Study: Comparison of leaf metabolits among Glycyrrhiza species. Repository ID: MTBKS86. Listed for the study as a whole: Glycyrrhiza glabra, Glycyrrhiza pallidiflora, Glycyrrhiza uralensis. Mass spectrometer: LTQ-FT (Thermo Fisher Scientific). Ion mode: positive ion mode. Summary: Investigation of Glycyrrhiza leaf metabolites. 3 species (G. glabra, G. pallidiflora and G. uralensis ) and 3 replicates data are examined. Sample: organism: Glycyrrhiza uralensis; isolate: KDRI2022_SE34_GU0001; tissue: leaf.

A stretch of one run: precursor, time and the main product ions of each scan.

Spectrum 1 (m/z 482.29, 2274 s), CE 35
413.23 100
414.26 21

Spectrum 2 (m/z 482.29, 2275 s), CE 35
413.19 100
414.31 21

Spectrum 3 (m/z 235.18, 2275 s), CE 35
86.08 100

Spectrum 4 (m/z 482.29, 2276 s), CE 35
413.21 100
414.23 21

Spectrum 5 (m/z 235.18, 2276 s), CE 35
86.10 100

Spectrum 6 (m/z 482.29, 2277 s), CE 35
413.20 100
414.23 20

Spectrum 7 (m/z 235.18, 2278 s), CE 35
86.09 100

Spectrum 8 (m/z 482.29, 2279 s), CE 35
413.21 100
414.24 20

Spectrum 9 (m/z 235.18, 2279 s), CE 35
86.08 100

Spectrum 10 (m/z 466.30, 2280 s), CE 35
342.18 15
381.12 5
396.25 3
398.21 100
410.34 7

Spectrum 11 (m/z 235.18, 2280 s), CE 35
86.10 100

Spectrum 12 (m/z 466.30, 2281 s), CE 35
342.28 16
381.27 5
393.26 3
397.39 8
398.28 100
410.35 8

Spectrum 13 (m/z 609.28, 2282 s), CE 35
195.10 13
236.22 8
365.27 13
368.17 10
397.23 100
436.23 13
448.21 100
577.28 27
591.32 3

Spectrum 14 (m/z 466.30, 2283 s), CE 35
342.21 15
381.29 5
398.20 100
410.31 7

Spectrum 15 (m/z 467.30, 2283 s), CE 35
342.22 6
343.23 12
382.28 5
397.48 6
398.42 33
399.29 100
411.24 9

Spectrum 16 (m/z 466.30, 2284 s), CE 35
342.29 14
381.33 4
396.26 3
398.19 100
410.28 7

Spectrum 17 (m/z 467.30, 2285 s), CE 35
342.23 6
343.25 14
382.35 4
394.34 3
397.49 6
398.27 28
399.26 100
411.32 8

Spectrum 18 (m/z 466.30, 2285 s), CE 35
342.29 15
381.24 5
398.19 100
410.36 7

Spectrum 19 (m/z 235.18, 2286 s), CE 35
86.10 100

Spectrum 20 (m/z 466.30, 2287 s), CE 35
342.27 15
381.31 5
396.27 3
397.40 8
398.27 100
410.33 8

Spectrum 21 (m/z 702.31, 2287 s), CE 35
345.05 5
357.19 6
413.15 24
505.23 4
517.22 20
573.15 100
613.25 10
646.22 6

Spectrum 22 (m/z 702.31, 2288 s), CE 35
345.19 4
357.20 6
413.16 22
505.17 5
517.21 27
573.16 100
613.24 9
646.26 9

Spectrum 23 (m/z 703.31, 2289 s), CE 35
345.14 3
357.13 6
413.15 20
414.24 10
505.18 4
517.22 31
518.21 19
573.18 100
574.16 61
613.26 8
614.33 7
646.23 11
647.25 7

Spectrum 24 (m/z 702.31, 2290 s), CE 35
345.07 4
357.15 8
413.14 20
505.18 5
517.21 45
573.17 100
613.33 11
646.26 16

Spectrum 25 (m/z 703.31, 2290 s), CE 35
345.04 4
357.13 8
358.16 4
413.15 17
414.25 13
505.24 5
506.19 5
517.22 49
518.21 40
557.22 4
573.15 100
574.18 85
613.24 9
614.33 9
646.20 16
647.21 16

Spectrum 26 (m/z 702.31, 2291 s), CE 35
345.17 3
357.11 9
413.20 17
500.20 3
505.16 6
517.18 65
557.32 4
573.15 100
613.24 13
646.19 22
684.28 3

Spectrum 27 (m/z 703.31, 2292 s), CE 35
345.03 3
357.16 8
358.17 3
413.11 12
414.13 7
500.06 4
505.22 6
506.24 3
517.17 66
518.28 36
557.24 4
573.18 100
574.18 58
613.25 9
614.26 7
646.20 22
647.25 16

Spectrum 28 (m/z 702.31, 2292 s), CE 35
357.17 10
413.20 12
500.21 5
505.25 8
517.19 79
557.21 5
573.19 100
613.33 13
646.18 26
684.27 3

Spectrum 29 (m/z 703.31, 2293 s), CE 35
357.16 9
358.17 5
413.11 11
414.15 7
500.12 5
505.20 6
506.27 5
517.20 78
518.20 52
557.19 5
573.21 100
574.22 67
613.29 9
614.39 9
646.19 25
647.18 23

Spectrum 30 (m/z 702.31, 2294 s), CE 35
357.12 10
413.22 11
500.18 5
505.21 8
517.20 89
557.25 4
573.16 100
613.30 13
646.27 29

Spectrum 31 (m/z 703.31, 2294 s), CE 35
357.20 9
358.18 4
413.16 9
414.25 4
500.16 5
505.21 7
506.19 3
517.22 79
518.20 41
557.21 5
573.17 100
574.19 51
613.25 11
614.32 7
646.20 26
647.20 16

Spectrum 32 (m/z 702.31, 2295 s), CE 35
357.12 12
413.14 11
500.23 5
505.19 8
517.20 100
557.22 7
573.15 96
613.33 14
646.17 33
684.19 4

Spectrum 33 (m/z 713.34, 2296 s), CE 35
301.17 18
373.16 26
385.22 44
429.23 19
433.30 17
443.26 19
457.36 22
467.30 15
469.24 83
485.27 70
499.29 30
511.29 14
513.38 28
527.51 40
528.29 54
541.27 37
555.31 22
569.31 61
583.35 40
597.30 18
611.33 91
612.30 100
625.48 15
651.38 23
653.34 52
667.37 32
695.37 79
696.46 16

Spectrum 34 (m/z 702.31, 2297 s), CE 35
357.11 13
413.14 11
500.20 5
505.18 8
517.19 97
557.19 6
573.16 100
613.24 13
646.19 32

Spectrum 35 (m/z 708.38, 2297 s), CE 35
211.19 12
247.24 8
267.25 23
283.30 23
285.29 21
399.16 5
401.32 8
421.19 28
427.29 24
439.28 89
457.24 16
459.13 9
475.33 54
477.23 6
493.27 56
499.49 9
510.79 6
511.44 23
540.42 5
583.36 9
619.25 7
621.72 5
627.33 4
637.40 21
638.27 8
655.13 100
672.87 10
689.40 6

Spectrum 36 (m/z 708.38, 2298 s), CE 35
211.18 11
229.22 7
249.29 8
265.25 6
267.28 19
277.21 5
283.08 12
285.34 11
357.16 5
365.47 10
383.06 7
409.18 11
421.42 15
427.34 30
439.26 92
457.29 9
465.37 10
475.32 37
491.52 11
493.26 48
494.27 7
511.23 60
578.35 6
601.41 5
619.29 6
637.36 30
655.15 100
690.36 7

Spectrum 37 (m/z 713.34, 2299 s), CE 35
301.12 22
373.17 26
385.21 45
429.21 23
433.32 17
443.21 27
457.23 17
467.35 16
469.24 98
485.13 74
499.19 38
513.32 23
527.37 40
528.28 66
541.20 48
555.33 25
569.30 66
583.37 49
597.28 20
611.37 90
612.31 100
625.41 19
641.35 18
651.36 23
653.30 62
667.41 37
695.33 94
696.32 20

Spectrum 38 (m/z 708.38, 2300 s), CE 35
242.23 23
278.37 43
310.40 28
337.15 30
439.57 27
457.33 20
465.36 67
467.38 43
469.43 32
485.54 20
498.22 26
499.43 93
500.08 26
509.25 60
511.41 33
528.84 41
535.79 28
544.40 40
568.41 26
570.65 37
579.48 45
588.26 21
623.64 29
637.33 41
662.08 32
664.85 29
690.55 57
691.35 100

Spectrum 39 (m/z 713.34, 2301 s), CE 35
301.12 18
373.18 22
385.31 45
429.20 16
443.22 21
457.33 16
467.15 17
469.22 97
479.20 15
485.26 73
499.30 31
513.31 25
527.34 30
528.24 65
541.31 42
555.29 24
569.33 55
583.31 42
597.28 22
611.35 86
612.40 100
625.38 18
641.38 22
651.38 21
653.31 52
667.37 39
695.32 100
696.30 17

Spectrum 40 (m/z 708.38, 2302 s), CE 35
211.26 14
283.36 35
285.23 14
311.54 14
353.03 9
421.26 66
427.22 9
429.48 10
439.29 100
465.04 12
469.18 12
475.25 39
485.23 20
493.31 54
511.22 28
516.15 9
547.25 9
557.02 9
573.33 16
579.12 20
627.36 9
637.27 40
655.22 70
672.84 16
676.28 10
690.47 69
691.29 34
694.09 23

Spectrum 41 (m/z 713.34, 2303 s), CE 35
301.12 15
373.17 16
385.19 33
429.20 17
443.23 13
457.28 13
467.22 16
469.24 100
485.23 61
499.29 18
513.37 16
527.43 23
528.26 44
541.28 28
555.30 17
569.31 43
583.38 28
597.26 15
611.33 69
612.29 74
625.38 14
641.50 27
651.35 16
653.27 37
655.43 21
667.33 34
695.32 92
696.30 12

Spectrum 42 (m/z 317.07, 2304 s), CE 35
302.10 100
303.11 6

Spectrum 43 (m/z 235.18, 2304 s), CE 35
86.08 100

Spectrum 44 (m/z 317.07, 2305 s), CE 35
302.09 100
303.18 7

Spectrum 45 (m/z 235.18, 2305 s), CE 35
86.09 100

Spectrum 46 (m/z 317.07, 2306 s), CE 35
302.06 100
303.07 8

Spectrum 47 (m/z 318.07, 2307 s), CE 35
302.07 62
303.08 100
304.09 5

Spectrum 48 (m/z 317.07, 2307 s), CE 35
302.09 100
303.16 8

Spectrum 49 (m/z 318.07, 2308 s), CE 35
302.10 39
303.10 100
304.11 6

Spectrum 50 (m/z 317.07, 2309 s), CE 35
302.07 100
303.12 7

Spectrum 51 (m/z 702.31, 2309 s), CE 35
345.02 5
357.11 4
413.13 33
517.21 8
573.15 100
613.33 10
